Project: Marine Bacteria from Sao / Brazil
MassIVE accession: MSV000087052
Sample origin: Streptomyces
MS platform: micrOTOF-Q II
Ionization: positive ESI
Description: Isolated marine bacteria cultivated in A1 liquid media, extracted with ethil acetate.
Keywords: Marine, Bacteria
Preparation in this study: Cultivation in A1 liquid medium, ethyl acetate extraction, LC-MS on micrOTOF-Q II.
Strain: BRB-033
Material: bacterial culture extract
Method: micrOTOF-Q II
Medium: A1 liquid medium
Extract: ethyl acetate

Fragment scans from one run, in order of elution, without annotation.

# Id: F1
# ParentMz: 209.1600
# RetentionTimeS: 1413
Product m/z, relative abundance
191.1316, 40
140.0487, 65
135.0916, 52
131.0779, 31
127.0847, 28
121.0634, 25
120.0421, 29
118.1180, 26
115.0527, 61
107.0866, 100
98.0579, 44
95.0791, 47
95.0368, 29
94.0586, 56
//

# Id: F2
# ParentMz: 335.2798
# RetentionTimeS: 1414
Product m/z, relative abundance
333.2805, 41
320.2770, 33
319.2181, 40
317.2341, 25
309.2050, 24
299.2180, 39
291.2403, 100
289.2281, 31
273.1545, 28
265.1777, 31
262.1499, 34
135.1098, 22
133.0838, 49
110.0555, 31
//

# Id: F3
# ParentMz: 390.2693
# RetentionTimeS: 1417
Product m/z, relative abundance
388.3030, 71
373.2629, 83
371.2808, 96
355.2485, 100
353.2677, 50
339.2594, 51
338.1849, 52
333.2220, 62
291.2423, 93
291.1516, 50
121.0602, 59
111.0802, 55
109.0644, 90
101.0571, 56
//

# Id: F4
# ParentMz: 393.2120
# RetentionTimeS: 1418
Product m/z, relative abundance
391.3269, 42
391.2274, 72
379.2965, 100
375.2663, 41
373.1864, 48
347.2501, 37
292.2574, 33
279.1709, 59
275.1467, 35
264.1172, 26
140.8497, 28
117.0636, 33
109.0925, 43
105.0285, 48
//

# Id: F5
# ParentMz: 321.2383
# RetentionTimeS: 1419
Product m/z, relative abundance
319.2141, 100
290.1761, 40
280.0400, 38
278.3087, 39
277.1279, 52
271.2627, 44
264.1607, 56
263.1536, 50
262.0833, 42
137.1277, 39
130.0651, 75
109.1306, 57
105.0708, 42
96.0425, 42
//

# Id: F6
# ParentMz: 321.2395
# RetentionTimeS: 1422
Product m/z, relative abundance
321.2387, 100
319.2130, 13
319.0992, 9
303.2393, 14
295.1477, 11
289.1999, 12
283.7695, 8
282.1669, 9
277.1346, 41
269.2245, 9
108.0934, 11
103.0496, 11
93.0630, 13
91.0509, 8
//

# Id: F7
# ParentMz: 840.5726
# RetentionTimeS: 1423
Product m/z, relative abundance
840.5717, 100
824.5345, 51
552.3198, 21
551.3029, 31
550.3105, 40
549.2933, 20
414.2643, 37
392.3257, 30
369.3520, 20
365.2161, 34
331.2488, 24
316.1146, 41
270.0257, 21
121.0600, 22
//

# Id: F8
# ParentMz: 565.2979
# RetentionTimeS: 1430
Product m/z, relative abundance
565.2957, 100
563.4207, 10
563.2516, 4
562.5394, 4
549.2317, 3
529.4818, 2
439.1306, 2
399.7068, 2
365.2053, 5
343.2084, 2
306.0907, 2
291.2435, 3
289.2056, 3
249.0455, 3
//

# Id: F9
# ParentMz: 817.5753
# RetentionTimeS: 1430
Product m/z, relative abundance
721.4865, 4
571.3185, 5
550.3114, 3
549.3242, 15
418.2448, 3
413.2635, 8
293.2522, 4
292.2487, 27
291.2426, 100
//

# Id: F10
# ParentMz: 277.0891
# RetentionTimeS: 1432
Product m/z, relative abundance
275.1783, 8
250.0425, 57
249.0407, 84
165.0642, 100
151.0780, 47
147.0868, 46
115.0571, 55
100.9533, 13
//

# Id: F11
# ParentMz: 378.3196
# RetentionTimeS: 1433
Product m/z, relative abundance
378.3231, 50
376.2747, 17
361.2390, 13
344.2751, 37
343.2653, 94
332.2845, 13
326.2641, 12
325.6820, 14
289.2384, 14
271.2047, 100
253.2036, 13
145.1189, 45
107.0818, 28
105.0712, 35
//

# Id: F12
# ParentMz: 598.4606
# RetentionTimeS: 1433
Product m/z, relative abundance
596.3168, 43
582.4395, 72
581.4359, 84
565.3177, 31
381.1862, 30
359.2175, 44
329.1845, 32
328.1624, 30
291.2383, 100
278.2166, 34
277.0820, 56
239.1060, 30
112.0711, 32
105.0615, 30
//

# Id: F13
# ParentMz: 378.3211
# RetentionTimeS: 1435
Product m/z, relative abundance
376.2841, 16
361.2764, 18
344.2691, 23
343.2653, 100
325.2476, 14
278.1499, 11
272.2050, 8
271.2023, 98
145.1219, 30
110.1039, 10
109.0939, 16
107.0518, 9
105.0686, 13
91.0453, 8
//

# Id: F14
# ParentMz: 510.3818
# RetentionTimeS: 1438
Product m/z, relative abundance
510.3772, 8
457.3263, 7
374.2747, 4
373.2711, 20
357.2689, 4
356.2683, 20
355.2629, 100
107.0889, 3
105.0700, 6
//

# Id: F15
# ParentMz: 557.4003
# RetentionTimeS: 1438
Product m/z, relative abundance
555.2160, 48
499.1844, 20
459.2853, 54
424.2375, 18
416.2473, 21
387.2138, 23
379.2114, 22
347.2424, 21
345.1105, 41
305.1261, 22
292.2401, 28
291.2426, 100
270.0277, 19
109.1158, 21
//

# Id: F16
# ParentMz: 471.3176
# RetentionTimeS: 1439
Product m/z, relative abundance
469.4352, 53
469.2784, 26
456.3383, 24
454.2547, 22
440.2617, 20
425.2802, 20
408.3275, 18
406.2884, 17
393.2029, 22
359.2065, 28
353.2107, 16
299.2571, 100
291.2461, 17
276.1090, 23
//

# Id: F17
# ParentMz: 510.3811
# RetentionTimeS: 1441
Product m/z, relative abundance
457.3314, 6
374.2741, 4
373.2732, 19
357.2683, 6
356.2659, 24
355.2641, 100
337.2445, 4
105.0684, 3
//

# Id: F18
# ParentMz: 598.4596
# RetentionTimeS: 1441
Product m/z, relative abundance
598.4624, 100
582.4171, 16
581.4219, 41
479.3015, 12
466.3270, 16
465.3823, 14
405.1870, 12
371.2318, 18
349.2569, 16
331.2545, 13
309.2383, 20
291.2162, 40
157.1208, 14
99.0749, 17
//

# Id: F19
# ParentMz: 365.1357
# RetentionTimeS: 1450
Product m/z, relative abundance
365.1350, 100
363.2793, 7
348.2909, 3
277.1039, 3
193.1557, 4
175.1470, 4
133.1012, 5
115.0716, 6
109.0939, 3
107.0778, 5
105.0690, 15
95.0805, 9
93.0629, 4
91.0525, 7
//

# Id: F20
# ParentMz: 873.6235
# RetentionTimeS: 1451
Product m/z, relative abundance
858.5976, 61
857.5834, 100
842.3866, 26
665.4304, 27
470.2754, 27
413.2708, 62
412.2903, 30
377.2672, 29
372.2216, 28
367.2848, 25
365.2256, 32
338.2584, 80
293.1758, 26
275.1303, 23
//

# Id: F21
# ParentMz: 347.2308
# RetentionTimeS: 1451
Product m/z, relative abundance
345.2387, 57
321.1846, 26
320.2093, 29
317.1826, 30
297.1625, 25
283.0821, 27
281.1835, 29
274.1076, 51
259.1209, 32
257.1074, 27
165.1330, 27
120.0443, 100
111.1129, 26
95.0808, 42
//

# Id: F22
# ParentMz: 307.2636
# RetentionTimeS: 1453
Product m/z, relative abundance
305.2956, 34
293.1828, 40
291.2472, 26
290.2698, 32
290.1180, 100
289.2547, 48
275.2168, 32
273.2247, 41
271.2025, 29
261.0898, 28
131.0827, 28
123.1189, 31
105.0674, 23
96.0441, 29
//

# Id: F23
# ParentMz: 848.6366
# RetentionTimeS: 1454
Product m/z, relative abundance
832.6041, 100
713.4514, 36
531.2966, 34
483.2820, 57
446.1281, 36
439.2939, 34
422.2301, 43
421.2493, 98
399.2495, 34
395.2599, 46
365.2050, 59
300.2545, 34
117.0905, 45
107.0888, 36
//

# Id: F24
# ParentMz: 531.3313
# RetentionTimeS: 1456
Product m/z, relative abundance
517.3605, 5
516.3632, 38
515.3568, 100
471.3177, 7
405.2305, 6
404.2367, 14
403.2328, 72
359.1946, 7
321.2409, 15
316.1759, 5
315.1909, 8
278.2075, 9
277.2165, 34
121.0648, 7
//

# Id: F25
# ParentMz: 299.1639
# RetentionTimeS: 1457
Product m/z, relative abundance
297.2313, 71
297.1450, 100
281.1149, 47
266.1130, 43
265.2124, 83
263.0995, 47
259.0684, 47
213.0727, 45
161.1469, 48
135.1085, 58
119.0773, 48
99.0753, 64
99.0195, 41
95.0849, 57
//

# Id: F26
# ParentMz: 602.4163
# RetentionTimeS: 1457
Product m/z, relative abundance
600.4770, 76
599.4568, 58
571.4820, 62
541.2727, 54
481.3210, 69
420.2253, 58
373.0409, 73
353.2230, 100
317.1894, 73
291.2305, 100
267.0832, 55
133.0836, 63
130.0453, 67
121.0609, 55
//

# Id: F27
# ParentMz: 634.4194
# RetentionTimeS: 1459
Product m/z, relative abundance
632.4218, 100
631.3524, 55
615.4346, 55
575.3464, 34
574.3514, 76
501.1779, 47
421.2125, 81
405.2408, 34
365.2136, 96
335.2407, 43
320.1314, 36
292.2384, 52
291.2427, 89
121.0611, 55
//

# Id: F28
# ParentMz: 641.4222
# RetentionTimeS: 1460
Product m/z, relative abundance
639.4217, 40
625.4664, 35
607.3659, 24
508.2371, 27
487.3354, 31
469.3446, 100
448.2012, 24
422.2083, 24
383.1791, 28
345.2329, 26
321.2316, 35
305.1813, 30
280.1731, 25
109.0033, 23
//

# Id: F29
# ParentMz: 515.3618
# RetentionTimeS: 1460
Product m/z, relative abundance
513.3616, 35
497.3211, 25
462.2925, 27
461.3046, 100
379.1937, 26
350.0985, 22
349.2768, 21
325.2468, 34
321.2372, 45
313.2190, 20
307.2581, 31
291.2418, 26
266.2314, 20
105.0406, 19
//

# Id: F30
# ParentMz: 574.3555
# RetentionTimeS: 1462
Product m/z, relative abundance
574.3499, 100
572.2535, 2
560.3814, 12
559.3784, 29
557.4009, 2
556.3975, 5
555.3968, 11
448.2710, 3
447.2620, 6
366.2066, 4
365.2090, 10
321.2374, 4
277.2171, 11
105.0621, 3
//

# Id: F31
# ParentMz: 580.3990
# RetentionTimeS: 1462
Product m/z, relative abundance
578.3903, 48
561.3869, 70
552.4587, 43
547.3665, 45
409.3071, 43
370.2101, 43
365.2185, 52
353.2185, 89
345.1745, 54
309.1948, 68
308.2742, 52
307.2672, 100
295.1876, 41
263.1406, 55
//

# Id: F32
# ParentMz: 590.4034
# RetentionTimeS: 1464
Product m/z, relative abundance
588.3575, 65
533.2002, 100
511.3803, 58
459.2390, 67
455.2859, 78
454.2907, 54
438.2983, 60
365.1998, 67
335.2562, 79
322.2196, 56
303.1459, 63
293.6775, 54
292.2347, 70
121.0707, 64
//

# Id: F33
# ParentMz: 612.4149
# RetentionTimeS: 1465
Product m/z, relative abundance
610.4125, 40
609.2491, 21
477.2689, 22
415.0306, 32
391.2300, 22
373.2601, 32
363.2940, 23
356.0692, 32
355.2606, 37
355.0675, 81
353.2234, 23
321.2379, 30
291.2303, 100
119.0858, 21
//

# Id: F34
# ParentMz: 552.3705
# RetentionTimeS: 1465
Product m/z, relative abundance
550.6270, 9
550.3236, 100
549.3179, 54
535.3530, 10
534.3716, 17
516.3483, 19
499.1861, 14
498.2043, 33
413.2903, 9
412.2928, 8
345.1521, 6
343.1287, 7
105.0660, 9
95.0849, 6
//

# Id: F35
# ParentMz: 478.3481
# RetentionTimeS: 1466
Product m/z, relative abundance
459.2862, 71
446.3297, 77
442.3468, 91
405.2237, 100
384.1507, 74
365.2067, 86
353.1770, 81
316.1339, 73
311.2311, 93
301.2812, 79
284.2235, 90
277.2148, 76
138.0458, 80
105.0651, 87
//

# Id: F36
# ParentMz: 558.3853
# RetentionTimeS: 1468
Product m/z, relative abundance
556.3673, 30
542.3347, 33
541.3362, 45
442.3216, 41
441.3310, 100
425.2685, 34
424.3300, 31
397.2247, 30
387.2112, 71
365.1947, 29
363.2947, 29
343.1415, 29
291.2414, 49
270.0237, 36
//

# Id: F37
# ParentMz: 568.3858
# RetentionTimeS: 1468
Product m/z, relative abundance
566.3649, 6
552.3601, 6
551.3839, 6
535.3582, 21
534.3613, 19
516.3547, 7
415.3021, 42
414.3004, 100
389.2441, 5
292.2203, 6
291.2319, 11
145.0979, 5
107.0809, 9
105.0661, 33
//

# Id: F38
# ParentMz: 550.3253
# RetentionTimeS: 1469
Product m/z, relative abundance
550.3198, 100
548.2972, 11
547.3705, 12
534.3892, 9
531.3289, 9
530.3231, 11
498.3416, 9
414.2910, 11
355.2559, 12
343.1270, 24
333.0856, 14
331.1400, 9
329.1959, 9
105.0699, 12
//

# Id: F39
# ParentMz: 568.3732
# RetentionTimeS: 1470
Product m/z, relative abundance
550.3413, 3
534.3491, 3
416.2968, 5
415.3012, 27
414.2983, 100
339.2660, 14
321.2574, 5
291.2320, 10
133.0850, 3
121.0731, 4
105.0668, 3
//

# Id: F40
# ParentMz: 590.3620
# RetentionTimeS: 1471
Product m/z, relative abundance
588.4057, 7
575.3439, 7
571.3883, 11
455.2917, 27
454.2926, 100
417.3105, 7
416.3102, 22
415.3096, 12
414.3032, 12
353.2227, 8
336.3141, 7
308.1218, 6
291.2323, 19
121.0605, 8
//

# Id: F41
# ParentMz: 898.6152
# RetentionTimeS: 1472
Product m/z, relative abundance
804.6120, 100
571.3874, 82
526.1384, 72
474.2088, 65
454.0843, 78
451.3643, 75
424.0323, 65
423.2027, 79
399.2029, 74
385.1703, 63
319.2296, 71
314.0920, 68
293.2254, 65
292.1308, 68
//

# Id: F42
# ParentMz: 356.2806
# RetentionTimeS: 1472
Product m/z, relative abundance
354.3897, 61
336.1996, 34
323.2567, 42
317.2256, 50
314.2404, 44
261.1494, 32
192.1502, 32
133.0881, 65
121.0648, 100
119.0780, 69
111.0820, 45
104.0638, 56
103.0578, 100
91.0436, 34
//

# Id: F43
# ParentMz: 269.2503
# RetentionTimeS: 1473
Product m/z, relative abundance
267.2025, 7
137.1261, 8
135.1272, 7
127.1125, 8
123.1191, 9
121.0991, 36
116.0963, 9
111.1021, 10
109.0968, 100
107.0974, 9
105.0730, 8
97.0966, 14
95.0798, 28
91.0513, 24
//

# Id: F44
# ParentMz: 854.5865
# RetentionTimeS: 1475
Product m/z, relative abundance
851.2529, 31
838.5610, 100
760.5792, 37
486.3010, 39
479.1369, 39
441.2619, 35
423.3258, 35
415.2496, 33
413.2677, 41
411.2955, 35
385.9847, 31
343.1378, 50
328.1672, 33
270.0502, 31
//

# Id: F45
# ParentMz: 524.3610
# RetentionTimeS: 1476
Product m/z, relative abundance
522.5955, 52
522.3294, 22
503.3199, 36
473.3169, 22
353.2297, 21
345.1631, 19
317.2371, 37
313.2224, 24
309.1867, 22
291.2273, 100
265.1534, 20
247.2059, 23
133.0902, 46
107.0599, 19
//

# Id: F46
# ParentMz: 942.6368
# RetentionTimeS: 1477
Product m/z, relative abundance
937.4631, 59
859.5176, 80
809.5496, 97
808.5616, 54
718.2637, 57
625.5145, 100
592.2864, 69
590.3151, 73
473.2601, 55
460.2782, 64
362.0970, 55
354.8892, 61
343.1276, 66
319.1973, 54
//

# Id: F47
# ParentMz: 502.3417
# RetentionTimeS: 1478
Product m/z, relative abundance
500.2785, 36
483.3325, 67
367.2014, 32
366.2168, 52
365.2088, 49
359.1854, 43
310.1275, 29
292.2417, 73
291.2330, 100
288.1135, 32
277.1501, 30
248.1403, 38
121.0640, 68
91.0557, 43
//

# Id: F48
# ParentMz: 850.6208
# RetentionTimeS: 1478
Product m/z, relative abundance
837.5316, 41
515.1181, 28
509.4111, 24
450.2149, 22
434.2832, 22
420.2797, 26
374.1100, 36
359.1142, 36
344.1279, 34
343.1367, 100
341.1372, 25
292.2396, 26
291.2339, 49
270.0513, 22
//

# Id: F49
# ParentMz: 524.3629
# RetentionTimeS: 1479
Product m/z, relative abundance
522.3712, 24
335.2666, 21
317.2510, 18
309.1868, 30
297.1642, 21
292.2324, 28
291.2274, 100
289.2529, 18
273.2234, 31
133.0909, 18
121.0566, 22
105.0673, 27
103.0498, 27
91.0488, 41
//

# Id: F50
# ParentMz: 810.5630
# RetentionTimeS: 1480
Product m/z, relative abundance
810.5556, 100
797.5681, 9
795.5289, 5
794.5336, 11
793.5328, 16
779.5757, 3
761.5237, 6
716.5146, 4
369.2160, 3
355.2705, 13
353.2369, 8
335.2405, 5
309.1748, 4
291.2324, 5
//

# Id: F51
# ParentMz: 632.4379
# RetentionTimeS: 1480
Product m/z, relative abundance
632.4389, 93
630.3049, 13
618.4178, 9
617.3940, 9
616.4076, 23
615.4062, 100
509.2597, 19
491.2748, 15
403.2628, 9
343.1288, 13
335.0338, 10
333.2365, 36
292.2468, 10
121.0559, 9
//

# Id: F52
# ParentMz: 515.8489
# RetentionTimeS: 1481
Product m/z, relative abundance
514.2138, 39
498.2889, 39
497.3401, 33
463.3075, 31
461.2995, 33
445.3031, 64
414.7556, 28
381.2329, 44
369.2623, 28
355.2692, 50
354.2598, 60
343.2231, 30
321.1046, 28
291.2393, 100
//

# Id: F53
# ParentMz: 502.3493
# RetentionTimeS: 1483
Product m/z, relative abundance
483.3298, 43
415.2386, 15
365.2045, 24
359.1973, 24
335.2523, 24
327.1952, 15
309.1872, 15
299.1801, 16
291.2265, 100
289.2153, 19
277.2146, 15
274.2261, 16
121.0622, 16
107.0483, 15
//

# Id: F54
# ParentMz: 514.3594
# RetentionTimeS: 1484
Product m/z, relative abundance
512.2402, 73
497.2569, 51
463.3183, 68
445.2913, 50
390.2609, 47
383.3219, 60
377.1908, 57
376.1955, 45
343.1381, 100
291.2353, 95
289.1228, 72
133.0884, 61
119.0770, 52
94.0607, 68
//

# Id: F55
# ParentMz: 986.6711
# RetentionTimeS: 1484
Product m/z, relative abundance
986.6611, 100
970.6311, 11
969.6204, 18
901.3356, 7
892.6716, 8
685.3514, 7
616.2184, 8
484.2376, 9
449.3783, 8
392.3702, 8
359.1104, 12
291.2378, 19
270.1631, 8
133.0900, 11
//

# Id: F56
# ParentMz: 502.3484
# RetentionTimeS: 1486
Product m/z, relative abundance
459.2812, 12
415.2536, 18
397.2439, 19
343.1274, 22
317.2546, 15
292.2376, 16
291.2350, 100
291.1312, 15
283.1708, 22
279.1613, 12
133.0860, 16
121.0689, 37
105.0813, 13
103.0513, 17
//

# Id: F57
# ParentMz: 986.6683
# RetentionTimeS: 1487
Product m/z, relative abundance
986.6636, 100
971.3529, 4
970.6331, 10
969.6147, 6
663.2474, 7
509.2022, 3
421.3937, 4
412.2032, 4
343.1204, 3
319.2433, 5
292.2314, 11
291.2330, 8
147.0735, 3
133.0795, 10
//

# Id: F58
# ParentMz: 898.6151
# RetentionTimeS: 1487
Product m/z, relative abundance
882.5901, 73
575.1169, 54
562.2318, 73
558.3521, 68
518.2290, 59
467.3092, 50
442.3076, 54
432.2792, 55
398.0591, 50
384.1777, 55
322.1164, 51
291.2300, 100
108.0825, 50
91.0487, 85
//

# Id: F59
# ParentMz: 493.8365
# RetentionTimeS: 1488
Product m/z, relative abundance
478.3105, 87
475.2037, 53
474.3732, 100
369.2040, 57
364.1801, 49
363.1665, 49
359.1617, 55
291.2184, 63
289.1537, 75
256.0799, 49
167.1384, 53
130.0417, 95
107.0761, 79
95.0770, 55
//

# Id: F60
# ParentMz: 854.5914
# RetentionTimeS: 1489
Product m/z, relative abundance
854.5978, 100
839.5627, 45
838.5726, 65
611.2307, 16
490.2558, 16
489.1972, 17
468.2898, 21
379.2374, 18
343.1294, 21
291.2275, 19
273.2282, 21
147.0799, 21
133.0817, 16
121.0660, 32
//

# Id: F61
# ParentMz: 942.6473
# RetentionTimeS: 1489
Product m/z, relative abundance
927.5985, 75
926.6160, 76
648.4627, 58
575.2999, 55
540.3439, 55
530.3843, 57
343.1337, 66
338.1081, 99
335.2626, 66
324.3282, 66
291.2358, 100
266.1023, 55
166.0939, 55
107.0541, 55
//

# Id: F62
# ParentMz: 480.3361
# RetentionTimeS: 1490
Product m/z, relative abundance
478.2993, 16
463.3101, 9
451.2248, 14
384.1619, 16
365.2040, 12
345.1319, 11
343.1304, 58
335.2451, 19
327.1972, 20
310.2112, 10
291.2273, 100
133.0796, 25
121.0630, 53
107.0456, 12
//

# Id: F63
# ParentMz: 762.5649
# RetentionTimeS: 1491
Product m/z, relative abundance
762.5588, 100
760.5516, 39
750.4979, 29
749.5067, 92
746.5235, 20
745.5344, 27
365.2085, 12
361.2006, 10
353.2127, 11
343.2034, 17
343.1267, 17
309.1886, 12
291.2244, 13
279.1619, 11
//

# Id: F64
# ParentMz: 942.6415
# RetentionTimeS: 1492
Product m/z, relative abundance
928.8004, 21
928.6232, 22
927.6282, 57
926.8051, 26
926.6016, 100
822.4739, 19
770.0422, 21
505.4312, 19
365.2273, 19
344.1320, 29
292.2358, 74
279.2471, 21
132.1119, 21
121.0606, 67
//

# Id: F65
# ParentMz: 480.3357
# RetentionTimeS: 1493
Product m/z, relative abundance
429.2540, 13
397.2323, 15
353.2139, 12
343.1253, 29
309.1937, 19
301.1421, 11
293.2303, 14
292.2266, 18
291.2305, 100
133.0843, 26
121.0610, 48
109.0973, 14
103.0472, 20
91.0481, 11
//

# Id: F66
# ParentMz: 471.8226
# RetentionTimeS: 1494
Product m/z, relative abundance
453.3582, 52
437.3316, 63
355.1211, 62
349.2407, 49
347.2594, 47
343.1297, 56
327.2087, 42
321.2730, 45
308.1589, 60
301.1305, 53
291.2294, 51
289.2240, 47
133.0829, 100
105.0665, 42
//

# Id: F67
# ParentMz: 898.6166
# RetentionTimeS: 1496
Product m/z, relative abundance
884.5901, 41
883.5972, 100
882.5634, 94
733.5028, 45
532.2665, 30
437.1587, 29
384.1648, 55
344.1272, 84
343.1356, 45
334.3020, 32
135.0855, 31
134.0906, 35
129.0741, 35
97.0573, 34
//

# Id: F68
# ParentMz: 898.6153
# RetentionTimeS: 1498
Product m/z, relative abundance
884.5757, 81
883.6061, 78
882.5654, 36
553.2121, 23
424.4756, 20
399.2542, 20
345.1356, 32
343.1274, 87
336.2787, 29
292.2377, 69
291.2289, 100
274.2310, 19
133.0821, 56
121.0564, 30
//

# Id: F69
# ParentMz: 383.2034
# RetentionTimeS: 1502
Product m/z, relative abundance
383.2019, 100
381.3345, 2
381.2243, 3
368.3813, 3
349.3028, 2
347.2806, 3
344.1385, 2
343.1306, 19
328.1417, 4
327.1453, 3
310.2592, 2
267.1187, 3
115.0591, 2
102.0470, 3
//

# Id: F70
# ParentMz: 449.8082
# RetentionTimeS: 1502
Product m/z, relative abundance
432.2403, 19
431.2659, 20
415.7644, 17
415.2445, 22
414.3206, 17
395.2841, 100
359.2621, 18
337.1593, 20
327.1486, 19
323.1318, 17
291.1875, 19
279.2242, 26
137.1028, 16
122.1274, 16
//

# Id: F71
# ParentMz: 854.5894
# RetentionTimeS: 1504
Product m/z, relative abundance
854.5850, 100
840.5706, 8
839.5671, 34
838.5543, 94
837.5547, 14
442.2642, 4
441.2592, 5
310.1893, 8
292.2336, 17
291.2303, 32
147.0810, 5
133.0854, 14
121.0631, 8
107.0733, 5
//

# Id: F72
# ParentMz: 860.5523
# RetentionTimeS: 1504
Product m/z, relative abundance
860.5427, 100
774.4070, 19
727.4586, 82
585.3888, 14
563.5016, 27
529.3454, 17
527.7994, 14
483.2601, 23
428.1010, 18
416.3644, 15
406.2356, 16
343.1228, 23
270.0298, 27
263.1393, 16
//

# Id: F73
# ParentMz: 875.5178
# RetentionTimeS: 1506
Product m/z, relative abundance
781.0762, 43
606.5595, 48
579.3262, 44
561.3655, 43
556.3144, 45
504.2683, 53
456.2938, 44
454.3426, 46
452.9225, 62
446.2929, 56
405.2112, 44
343.1266, 100
283.0588, 42
268.0510, 55
//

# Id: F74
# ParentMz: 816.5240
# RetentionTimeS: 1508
Product m/z, relative abundance
816.5173, 100
800.5793, 3
731.4010, 2
729.4260, 4
683.4274, 2
651.1115, 2
532.0954, 2
504.2854, 3
487.3807, 2
463.2645, 2
456.9641, 2
431.2086, 2
403.2050, 3
343.1179, 2
//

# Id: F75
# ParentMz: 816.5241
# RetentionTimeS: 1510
Product m/z, relative abundance
816.5165, 100
780.2418, 1
731.4124, 2
730.3973, 3
696.2878, 1
673.9223, 1
499.3378, 2
487.2137, 2
454.1903, 1
453.2586, 1
409.3007, 2
399.2688, 2
384.1420, 2
343.1384, 2
//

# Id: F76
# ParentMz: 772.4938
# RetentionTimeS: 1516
Product m/z, relative abundance
772.4885, 100
757.5429, 2
687.3729, 1
686.3831, 3
685.3810, 2
645.3224, 1
523.2712, 1
507.2776, 1
479.2788, 1
377.2054, 1
343.1325, 1
332.1798, 1
331.1683, 1
101.0570, 3
//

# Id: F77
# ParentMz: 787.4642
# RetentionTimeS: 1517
Product m/z, relative abundance
787.4589, 100
578.3028, 1
573.3754, 1
543.2964, 1
539.3660, 1
444.0840, 1
413.2870, 1
398.1645, 1
385.2813, 1
346.2700, 1
343.1238, 1
321.2515, 1
299.7388, 1
294.1873, 1
//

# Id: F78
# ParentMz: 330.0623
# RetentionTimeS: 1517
Product m/z, relative abundance
330.0599, 52
311.1866, 7
293.2430, 8
284.0219, 13
257.0304, 7
249.2225, 9
136.0492, 7
135.0669, 34
130.0566, 8
107.0460, 100
98.0907, 9
95.0444, 8
92.0456, 7
91.0495, 47
//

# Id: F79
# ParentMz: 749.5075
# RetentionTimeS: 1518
Product m/z, relative abundance
747.4312, 37
746.4497, 43
706.4804, 38
705.4796, 40
423.2937, 27
371.2292, 29
343.1287, 100
335.2538, 65
323.1927, 23
309.1884, 64
292.2400, 38
291.2323, 87
289.2510, 24
91.0504, 23
//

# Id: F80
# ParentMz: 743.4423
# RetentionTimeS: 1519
Product m/z, relative abundance
741.4333, 100
677.3303, 15
552.4982, 32
551.5128, 37
518.3500, 19
429.3058, 18
389.3003, 38
372.2868, 17
371.3059, 20
341.2307, 32
338.0955, 20
333.2499, 16
299.2558, 18
133.0811, 23
//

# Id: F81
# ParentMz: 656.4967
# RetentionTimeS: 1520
Product m/z, relative abundance
654.4741, 26
639.4771, 52
568.4891, 18
463.2513, 20
444.0529, 21
359.1062, 20
357.2214, 21
349.2680, 33
343.1335, 100
331.2404, 19
321.1528, 39
270.0410, 18
130.0404, 57
115.0756, 23
//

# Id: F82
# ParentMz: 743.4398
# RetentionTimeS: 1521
Product m/z, relative abundance
743.4319, 100
741.4456, 5
683.4254, 1
551.5081, 2
445.2729, 1
424.3353, 1
389.3060, 1
372.3060, 1
371.2918, 3
338.1096, 1
//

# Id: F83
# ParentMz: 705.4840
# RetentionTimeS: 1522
Product m/z, relative abundance
705.4741, 100
702.4144, 11
580.3298, 13
579.3446, 17
565.5100, 14
564.4942, 30
563.5026, 67
371.2905, 21
335.2567, 29
317.2458, 12
309.1798, 13
301.1342, 13
292.2333, 16
291.2341, 46
//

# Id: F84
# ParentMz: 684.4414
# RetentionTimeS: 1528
Product m/z, relative abundance
684.4370, 100
682.7695, 1
682.4938, 6
681.4899, 8
665.4574, 2
664.4587, 4
599.3259, 1
598.3268, 6
597.3224, 18
557.2781, 2
463.2437, 2
435.2289, 2
419.2296, 3
331.1662, 3
//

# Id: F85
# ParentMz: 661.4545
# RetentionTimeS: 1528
Product m/z, relative abundance
661.4483, 86
536.3147, 13
535.3115, 25
397.2490, 10
343.1291, 19
335.2545, 38
317.2430, 13
315.1826, 10
309.1820, 11
292.2350, 13
291.2314, 100
273.2268, 11
133.0826, 26
119.0803, 15
//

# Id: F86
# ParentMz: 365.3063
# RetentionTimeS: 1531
Product m/z, relative abundance
363.2830, 100
348.2174, 29
336.3455, 24
329.2369, 67
325.2523, 25
319.2225, 23
319.1146, 27
308.2906, 25
293.1473, 46
277.2072, 65
265.1364, 25
263.1262, 30
156.1414, 28
95.0762, 25
//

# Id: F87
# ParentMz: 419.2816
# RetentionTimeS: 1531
Product m/z, relative abundance
419.2776, 100
366.3076, 20
365.3032, 56
347.3109, 7
302.0892, 4
296.2279, 12
295.2254, 65
278.2196, 14
277.2142, 35
121.0972, 5
113.0932, 4
107.0851, 3
97.0606, 4
95.0812, 5
//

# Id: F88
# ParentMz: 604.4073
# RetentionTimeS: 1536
Product m/z, relative abundance
604.4078, 100
602.4694, 9
589.3816, 11
588.3785, 12
587.3705, 64
586.4426, 9
462.2435, 17
461.2348, 46
415.2053, 9
379.2913, 11
335.2515, 14
291.2382, 13
279.1485, 20
103.0413, 24
//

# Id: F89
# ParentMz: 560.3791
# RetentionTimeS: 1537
Product m/z, relative abundance
560.3843, 88
544.3593, 19
543.3469, 47
427.2765, 37
424.3074, 23
423.3015, 100
418.2124, 20
417.2153, 95
371.2047, 20
292.2306, 13
291.2321, 29
285.1640, 33
121.0661, 11
103.0311, 35
//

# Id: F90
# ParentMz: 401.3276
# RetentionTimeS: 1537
Product m/z, relative abundance
386.2480, 10
366.3108, 11
365.3086, 56
359.2463, 13
296.2353, 28
295.2269, 97
278.2243, 14
277.2173, 100
159.1175, 10
113.0914, 31
109.1233, 11
105.0702, 16
95.0820, 14
91.0561, 15
//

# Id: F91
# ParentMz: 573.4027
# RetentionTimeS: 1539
Product m/z, relative abundance
571.3297, 37
529.3493, 15
447.2456, 37
423.2986, 16
387.2918, 13
359.2116, 13
356.2603, 12
297.2283, 20
291.2346, 100
289.2347, 17
273.2172, 13
133.0869, 18
121.0611, 14
119.0817, 16
//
